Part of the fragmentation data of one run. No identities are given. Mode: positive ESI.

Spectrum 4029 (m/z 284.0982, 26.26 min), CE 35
strong (>30%): 152.004
medium (5-30%): 240.111 265.239 266.163 267.010
weak (<5%): 95.084 108.969 135.084 247.181 248.986 270.128

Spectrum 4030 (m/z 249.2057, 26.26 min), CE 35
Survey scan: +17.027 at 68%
strong (>30%): 114.848 173.123 231.011
medium (5-30%): 100.911 116.901 175.020 188.995 193.222 203.067 204.128 207.097 220.980 232.093 239.978
weak (<5%): 186.066 191.033 213.155 222.159

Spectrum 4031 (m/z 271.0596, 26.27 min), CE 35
strong (>30%): 152.892 229.014 252.286 253.160
medium (5-30%): 119.027 120.889 139.126 144.987 155.029 169.178 203.222 224.951 226.151 227.052 230.092 235.098 243.095 262.136

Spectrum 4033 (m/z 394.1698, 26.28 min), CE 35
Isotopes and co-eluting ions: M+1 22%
strong (>30%): 196.926 247.066 358.874 376.165
medium (5-30%): 137.111 178.902 180.923 228.936 231.975 233.201 264.928 305.039 311.230 319.115 358.108 363.973 371.839 384.405

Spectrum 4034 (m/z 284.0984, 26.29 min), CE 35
strong (>30%): 152.016
medium (5-30%): 266.193 267.048
weak (<5%): 240.146 247.234 249.022 270.001

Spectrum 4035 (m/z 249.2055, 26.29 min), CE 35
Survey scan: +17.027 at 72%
strong (>30%): 114.859 172.984 230.983
medium (5-30%): 117.012 174.965 193.074 203.010 204.086 221.097 231.967
weak (<5%): 151.036 182.916 186.082 204.924 207.068 212.992 233.940 239.929

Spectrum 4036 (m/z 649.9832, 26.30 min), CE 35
strong (>30%): 392.190 442.260 503.758 562.150 565.134 631.962
medium (5-30%): 309.342 446.378 470.315 488.147 517.027 530.049 595.873 633.257

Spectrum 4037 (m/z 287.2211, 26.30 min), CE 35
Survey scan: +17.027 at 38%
strong (>30%): 175.093 203.018 231.085 243.017 269.155 270.976
medium (5-30%): 99.001 162.925 186.843 188.899 201.928 217.218 224.909 241.105 245.075 258.173 272.241 273.151

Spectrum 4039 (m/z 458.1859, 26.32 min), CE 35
strong (>30%): 321.006 338.924
medium (5-30%): 163.121 320.301 326.212 338.136 440.200 440.863
weak (<5%): 144.958 165.101 209.955 302.750 312.218 379.067 404.066 405.005 412.268

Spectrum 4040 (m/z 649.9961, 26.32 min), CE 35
strong (>30%): 467.224 528.436 559.229 605.699 631.624
medium (5-30%): 309.098 366.255 371.204 386.374 418.230 449.282 483.976 488.386 521.317 535.379 569.830 587.530

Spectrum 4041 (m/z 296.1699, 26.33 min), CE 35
strong (>30%): 210.033 278.122 279.179 286.795
medium (5-30%): 193.128 221.145 236.127 249.936 251.256 260.122
weak (<5%): 133.938 164.098 206.114 207.146 222.222 237.147 238.208 254.976

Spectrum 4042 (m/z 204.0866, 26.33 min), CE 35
strong (>30%): 59.975 113.987 126.025 143.963 144.927 162.956 168.071 185.968
medium (5-30%): 84.993 95.987 138.067 150.087 156.007 158.137 162.009 176.061 180.961 187.038

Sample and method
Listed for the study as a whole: Petroselinum crispum, blank sample
Acquired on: LTQ-FT (Thermo Fisher Scientific)
Sample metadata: tissue: shoot; cultivar: Paramount; treatment: greenhouse grown
Study: LC-MS analysis of parsley
